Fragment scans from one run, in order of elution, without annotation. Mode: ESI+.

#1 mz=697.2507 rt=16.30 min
DOMINANT [over 20%]: 638.3810 516.4189
INTERMEDIATE [5 to 20%]: 517.4622 679.4426 535.3069 534.4843 519.5919 680.3758
MINOR [up to 5%]: 639.3967 653.3610 504.3735 631.6806 272.2657 599.3820 678.7400 246.1519 518.8256

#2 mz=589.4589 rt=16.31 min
DOMINANT [over 20%]: 531.4595 571.2382
INTERMEDIATE [5 to 20%]: 572.2451 251.3113 319.3452 263.2415 477.3685 367.1432 149.0860 544.3478 308.8434 513.4344 169.0157 239.1842 381.3485
MINOR [up to 5%]: 313.3281 185.2373 469.2657 354.3093 135.9898 435.1286 370.3718 277.3142 210.9047 295.3075 269.1401 403.1723 515.7703 526.2931 120.9688 532.1212 123.1332 557.8419 355.3644 473.2383 491.5023

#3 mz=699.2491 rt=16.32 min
DOMINANT [over 20%]: 639.4163 640.4951 681.5538 678.4769 680.5871 682.6769 669.7471 655.4398 638.6432 280.0279
INTERMEDIATE [5 to 20%]: 612.3287 184.1272 273.1277 675.6398 395.1757 518.6243 661.3608 397.3622 292.2064 591.3817 668.4732 546.8578 569.5183 628.4532 418.4918 471.4957 661.9777 516.2988 643.2932 580.3881 617.4456 652.6301 430.0381 519.3690 438.2279 354.1056

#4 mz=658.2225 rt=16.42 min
DOMINANT [over 20%]: 237.0789 239.0755 238.0793
MINOR [up to 5%]: 311.0978 163.0603 313.0953 312.1005

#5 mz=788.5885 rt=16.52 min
DOMINANT [over 20%]: 184.0730
INTERMEDIATE [5 to 20%]: 502.3294
MINOR [up to 5%]: 124.9998 580.1642

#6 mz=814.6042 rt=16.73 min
DOMINANT [over 20%]: 184.0730 631.4698
INTERMEDIATE [5 to 20%]: 146.9817 609.4888 502.3339 705.8376
MINOR [up to 5%]: 456.8726 109.0777 96.0589 321.3055 390.1165 708.5920 129.9663 293.0308 234.0159 248.7505 156.1235 345.3742

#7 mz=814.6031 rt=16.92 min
DOMINANT [over 20%]: 184.0732 631.4695
INTERMEDIATE [5 to 20%]: 146.9814 513.2386 573.9530 539.3327 367.6748 425.4147 471.0516 604.9388 132.0601 249.7820 754.4724 395.1408 735.8054 276.7537 342.7110 113.9674
MINOR [up to 5%]: 95.1266

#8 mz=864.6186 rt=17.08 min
DOMINANT [over 20%]: 806.5472 604.5312
INTERMEDIATE [5 to 20%]: 804.3827 846.6903 524.3409 603.5203 779.5280 722.0560
MINOR [up to 5%]: 807.4192 579.3467 338.3797

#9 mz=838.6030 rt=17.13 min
DOMINANT [over 20%]: 780.6044 778.5875
INTERMEDIATE [5 to 20%]: 779.9893
MINOR [up to 5%]: 803.5054 584.3385 653.3660 528.3427 820.6708

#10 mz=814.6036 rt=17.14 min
DOMINANT [over 20%]: 184.0730
INTERMEDIATE [5 to 20%]: 796.5785 797.5860
MINOR [up to 5%]: 502.3288 756.5515 263.8994 131.1200 209.1951 603.5268 272.3232 560.6278 611.1957 214.1543 452.0998 268.0958

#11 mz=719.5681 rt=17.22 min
DOMINANT [over 20%]: 183.9918
INTERMEDIATE [5 to 20%]: 595.3905 701.4675

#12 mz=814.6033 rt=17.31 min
DOMINANT [over 20%]: 184.0730 502.3271 503.3321
INTERMEDIATE [5 to 20%]: 504.3422 796.5672 768.7410 603.0036 225.9355 623.7406 115.0039 271.8870

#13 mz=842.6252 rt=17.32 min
DOMINANT [over 20%]: 804.4666 784.5226 805.4811 783.4391
INTERMEDIATE [5 to 20%]: 502.3329 464.2047 600.1091 771.4398
MINOR [up to 5%]: 659.6641 782.5742 778.4846 806.5829 603.5154 825.5789 829.5547 824.4825 601.0656 503.9775 227.1986 679.0443 813.9551 588.3312 745.1320

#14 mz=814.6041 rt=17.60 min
DOMINANT [over 20%]: 184.0729
INTERMEDIATE [5 to 20%]: 796.5797
MINOR [up to 5%]: 662.2751 576.3354 500.3184 800.8790 632.1006 324.2816 478.3216 642.6556 393.0059 131.1023 220.2660 251.0483 197.8381

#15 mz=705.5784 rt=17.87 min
DOMINANT [over 20%]: 184.0731 185.0766
INTERMEDIATE [5 to 20%]: 186.0774

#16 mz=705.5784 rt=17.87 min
DOMINANT [over 20%]: 184.0145 184.9989
INTERMEDIATE [5 to 20%]: 186.0318 687.5001
MINOR [up to 5%]: 686.6060

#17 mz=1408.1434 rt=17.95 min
DOMINANT [over 20%]: 704.5004 703.5697 887.5254 886.5752 705.4521
INTERMEDIATE [5 to 20%]: 888.5101
MINOR [up to 5%]: 718.5400 717.5212 686.5226 685.5085

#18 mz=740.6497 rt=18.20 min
DOMINANT [over 20%]: 184.0213 185.0388
INTERMEDIATE [5 to 20%]: 722.6068 186.0453

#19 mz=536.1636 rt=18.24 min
DOMINANT [over 20%]: 281.0512 299.0616 415.0368 149.0449 147.0657
INTERMEDIATE [5 to 20%]: 326.9658 341.0178 221.0844 344.9763 223.0638 359.0287
MINOR [up to 5%]: 167.0554 239.0951 225.0429 355.0698

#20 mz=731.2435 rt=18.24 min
DOMINANT [over 20%]: 184.0730 237.0789
INTERMEDIATE [5 to 20%]: 185.0766 238.0801

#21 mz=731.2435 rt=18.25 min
DOMINANT [over 20%]: 183.9621 682.0096
INTERMEDIATE [5 to 20%]: 185.0703 236.9737 712.4875 237.9707

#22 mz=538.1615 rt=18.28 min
DOMINANT [over 20%]: 283.0481 281.0509 417.0340 149.0447 301.0587 299.0610 282.0511 147.0655 343.0153
INTERMEDIATE [5 to 20%]: 300.0619 328.9627 151.0414 346.9738 416.0367 221.0842 223.0653 415.0357 361.0259 341.0174 149.0620 150.0436 326.9649 225.0592 344.9750 342.0178 505.1072 167.0552 327.9656
MINOR [up to 5%]: 148.0643 345.9766 222.0842 359.0281 239.0944 360.0294 357.0684 224.0650

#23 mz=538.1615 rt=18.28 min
DOMINANT [over 20%]: 521.0262 505.0051
INTERMEDIATE [5 to 20%]: 283.0205 281.0294 282.0381
MINOR [up to 5%]: 301.0307 299.0462

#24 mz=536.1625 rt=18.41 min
DOMINANT [over 20%]: 281.0506 299.0610 415.0358 149.0445 147.0653
INTERMEDIATE [5 to 20%]: 341.0174 326.9649 221.0840 344.9754 223.0634 359.0282
MINOR [up to 5%]: 167.0554 503.1073 239.0948 355.0693 225.0430

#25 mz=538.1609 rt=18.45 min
DOMINANT [over 20%]: 283.0482 281.0508 417.0342 149.0446 301.0585 282.0514 299.0610 147.0654 300.0616 343.0149 328.9633
INTERMEDIATE [5 to 20%]: 346.9737 221.0840 151.0411 223.0658 416.0368 415.0372 326.9650 341.0166 361.0249 344.9782 327.9666 225.0592 222.0863 150.0438
MINOR [up to 5%]: 167.0556 345.9760 342.0207 359.0336 360.0305 357.0772 241.0930 431.7448 179.9526 334.2277 402.9272

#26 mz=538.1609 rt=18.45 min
DOMINANT [over 20%]: 521.0093 505.0602
INTERMEDIATE [5 to 20%]: 283.0435 281.0376 282.0072
MINOR [up to 5%]: 504.1958 298.9688 301.0369

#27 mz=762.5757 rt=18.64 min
DOMINANT [over 20%]: 184.0731 186.0774 185.0767
INTERMEDIATE [5 to 20%]: 187.0811
MINOR [up to 5%]: 124.9997

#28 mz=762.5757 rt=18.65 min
DOMINANT [over 20%]: 184.0411 186.0147 185.0289
INTERMEDIATE [5 to 20%]: 187.1129
MINOR [up to 5%]: 188.0188

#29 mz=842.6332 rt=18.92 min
DOMINANT [over 20%]: 184.0731 659.5003
INTERMEDIATE [5 to 20%]: 146.9814 637.5213 522.1833 179.0941 361.7025 606.5278 277.0665
MINOR [up to 5%]: 746.0524 422.1197 122.8542 228.7756

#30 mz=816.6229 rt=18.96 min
DOMINANT [over 20%]: 184.0053
INTERMEDIATE [5 to 20%]: 758.4757 550.2745 675.5569
MINOR [up to 5%]: 757.3386 674.7302 504.2954 541.4743 506.3608 505.4069

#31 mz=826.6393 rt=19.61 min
DOMINANT [over 20%]: 768.5806 767.4529 184.0820 794.6431
INTERMEDIATE [5 to 20%]: 808.7056 464.4216 643.5142 393.1873 545.2935 641.5850 766.4934 528.3026 546.3403
MINOR [up to 5%]: 795.5584 806.3483 807.5936 465.3807 185.1121 279.1277 496.2601 790.6175 586.3286 786.7698 200.2415

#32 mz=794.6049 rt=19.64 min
DOMINANT [over 20%]: 183.9578 735.3507
INTERMEDIATE [5 to 20%]: 611.3939
MINOR [up to 5%]: 184.8416

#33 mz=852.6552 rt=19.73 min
DOMINANT [over 20%]: 794.5274 793.4938 490.3532
INTERMEDIATE [5 to 20%]: 795.6362 465.2764 792.4423 464.3685 633.1160 491.4424 669.6345 596.3607 343.0429 507.2561 835.3867 787.4662 735.4471 561.5552 667.3572 523.3699
MINOR [up to 5%]: 652.4359 714.3948 488.3530 579.0592 791.3771 802.4744 587.1224 817.6790 613.4624 226.0790 184.0907 767.2186 820.6446 524.2756 807.5581 818.5814 823.7080

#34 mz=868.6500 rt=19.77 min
DOMINANT [over 20%]: 184.0726
INTERMEDIATE [5 to 20%]: 490.3614 341.8787 298.1784 316.7220 683.1559 166.9880 459.4552 402.9691 611.0517 160.1953

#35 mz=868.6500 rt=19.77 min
DOMINANT [over 20%]: 810.5326
INTERMEDIATE [5 to 20%]: 490.3328 809.4984
MINOR [up to 5%]: 184.0405 464.3861 808.4028 818.4266

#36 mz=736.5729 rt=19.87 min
DOMINANT [over 20%]: 184.0731 185.0766
INTERMEDIATE [5 to 20%]: 186.0774
MINOR [up to 5%]: 124.9997

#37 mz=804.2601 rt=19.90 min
DOMINANT [over 20%]: 755.1733 237.0671
INTERMEDIATE [5 to 20%]: 754.4666
MINOR [up to 5%]: 533.1317 311.1020 184.0334 207.0596 744.4668

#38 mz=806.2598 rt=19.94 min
DOMINANT [over 20%]: 237.0791 238.0795 239.0756
INTERMEDIATE [5 to 20%]: 184.0730 311.0974
MINOR [up to 5%]: 163.0602 313.0959 312.0988

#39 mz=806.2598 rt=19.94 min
DOMINANT [over 20%]: 757.1266
INTERMEDIATE [5 to 20%]: 237.0759 756.2727 238.0654 239.0676
MINOR [up to 5%]: 747.4373 535.1415

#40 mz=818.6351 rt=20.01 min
DOMINANT [over 20%]: 760.5604 184.0148 759.4781
MINOR [up to 5%]: 758.8333

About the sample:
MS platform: LTQ Velos ETD
Run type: pooled QC
Method: LC-MS/MS lipidomics positive mode
Study: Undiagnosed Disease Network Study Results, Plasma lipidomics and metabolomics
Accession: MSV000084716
